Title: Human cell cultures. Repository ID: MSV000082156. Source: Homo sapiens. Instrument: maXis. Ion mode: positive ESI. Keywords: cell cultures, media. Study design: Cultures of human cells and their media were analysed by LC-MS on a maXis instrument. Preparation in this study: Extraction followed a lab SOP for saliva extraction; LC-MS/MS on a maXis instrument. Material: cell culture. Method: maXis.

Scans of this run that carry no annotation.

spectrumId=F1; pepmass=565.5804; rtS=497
130.098 167
176.923 308
204.106 87
242.858 152
267.094 161
281.296 189
282.282 999
293.093 180
299.309 163
300.304 117
309.326 143
310.314 647
311.330 132
312.318 269
327.333 152
395.920 150
398.139 152
401.245 128
403.234 172
438.956 111
509.087 102
563.575 117

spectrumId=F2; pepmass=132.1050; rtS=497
86.097 184
99.517 170
132.104 999

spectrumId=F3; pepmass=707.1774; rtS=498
84.081 78
96.087 58
223.065 101
225.035 72
226.064 61
227.043 68
268.991 55
281.051 70
284.044 87
285.021 116
347.182 67
357.071 106
371.098 180
374.091 117
418.784 60
446.115 85
447.118 66
448.121 71
465.223 57
579.987 67
705.363 108
707.170 999

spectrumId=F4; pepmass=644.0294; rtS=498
121.101 826
146.938 999
149.060 622
152.036 326
348.724 184
366.208 184
392.320 662
444.757 408
474.059 714
477.145 418
477.837 724
497.378 398
516.956 714
552.216 703
623.511 438
626.450 336
627.450 428
640.394 918
642.466 601
644.024 581

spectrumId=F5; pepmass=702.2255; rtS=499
147.064 155
223.063 425
266.999 332
268.981 225
281.052 433
285.015 158
286.017 229
297.077 361
299.059 244
342.020 199
355.068 999
356.075 475
359.025 170
371.104 718
372.099 401
373.112 233
429.082 419
445.112 561
445.142 213
446.112 374
447.130 170
671.175 151

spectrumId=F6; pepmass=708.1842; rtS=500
76.053 707
168.051 561
219.107 552
221.115 966
244.077 674
284.140 642
287.009 593
329.208 780
372.081 520
373.101 999
383.768 577
424.258 512
430.103 504
432.086 528
466.712 504
471.173 828
472.713 552
577.482 682
595.928 495
601.728 699
705.302 674
705.519 634

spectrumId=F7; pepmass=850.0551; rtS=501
181.087 139
201.089 204
227.956 100
277.931 130
279.227 133
290.180 159
309.177 159
346.771 185
431.926 86
454.897 77
457.804 135
521.972 171
523.956 96
587.549 110
587.788 153
611.125 137
663.511 98
808.004 999
808.547 59
808.978 82
830.940 141
850.064 371

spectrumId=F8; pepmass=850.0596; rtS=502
140.019 90
151.016 121
162.911 129
257.156 197
270.921 147
295.055 107
315.880 76
341.155 74
355.087 79
549.756 97
591.678 116
594.940 105
627.922 124
645.822 134
675.992 118
679.533 76
693.963 144
722.483 84
730.751 119
792.440 84
808.003 999
809.036 202

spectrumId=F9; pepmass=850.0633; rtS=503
284.809 100
315.925 80
349.992 189
353.131 121
386.725 54
481.980 114
494.032 102
497.273 55
510.692 83
543.957 95
554.021 83
563.968 142
583.839 92
615.269 85
677.983 123
679.009 132
759.482 61
808.000 999
809.019 147
810.008 83
829.897 116
850.072 175

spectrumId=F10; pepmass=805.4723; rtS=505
223.097 127
240.104 110
254.110 125
265.145 135
271.139 108
283.109 100
284.107 100
299.139 999
300.147 227
313.151 148
397.206 114
414.703 92
441.217 87
445.146 114
487.287 130
488.269 107
501.339 232
508.672 86
518.986 99
583.254 106
787.443 409
788.438 94

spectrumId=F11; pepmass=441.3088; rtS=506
107.969 199
126.065 132
210.107 225
216.005 309
273.174 233
310.858 123
313.053 123
315.151 146
340.322 87
342.285 216
368.355 188
402.130 73
434.214 65
437.508 98
441.310 999

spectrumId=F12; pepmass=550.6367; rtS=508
153.057 315
160.980 456
173.995 436
190.899 305
253.786 262
254.077 242
254.238 242
271.225 586
281.290 514
282.278 999
296.252 519
299.183 427
333.199 300
355.144 257
371.091 300
384.744 412
387.195 252
396.277 267
515.434 325
529.161 310
534.502 291
536.525 315
